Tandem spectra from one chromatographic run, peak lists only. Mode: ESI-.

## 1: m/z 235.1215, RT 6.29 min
    177.0936 | 590
    235.1212 | 999

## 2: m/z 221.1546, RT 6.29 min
    221.1523 | 999

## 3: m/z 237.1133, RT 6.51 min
    138.0309 | 999

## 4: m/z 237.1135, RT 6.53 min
    178.1001 | 999

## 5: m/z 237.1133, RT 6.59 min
    107.0143 | 579
    121.0284 | 767
    138.0272 | 637
    138.0354 | 565
    149.0983 | 999
    151.1140 | 883
    205.0848 | 579
    209.1206 | 536
    237.1097 | 796

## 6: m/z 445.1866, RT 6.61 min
    100.9766 | 999

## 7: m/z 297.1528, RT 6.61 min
    297.1532 | 999

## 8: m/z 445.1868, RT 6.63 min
    126.9050 | 999

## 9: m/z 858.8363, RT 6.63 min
    126.9052 | 999

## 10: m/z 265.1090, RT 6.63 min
    235.1307 | 999

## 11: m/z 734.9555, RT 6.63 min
    126.9048 | 999

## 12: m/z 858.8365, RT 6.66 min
    126.9050 | 999

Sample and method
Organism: Asparagopsis taxiformis
Mass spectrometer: Bruker timsTOF
Time: Fall
Sampling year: 2021
Material: gametophyte thalli
Run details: temp: 27; site: Rosh Hanikra
Project: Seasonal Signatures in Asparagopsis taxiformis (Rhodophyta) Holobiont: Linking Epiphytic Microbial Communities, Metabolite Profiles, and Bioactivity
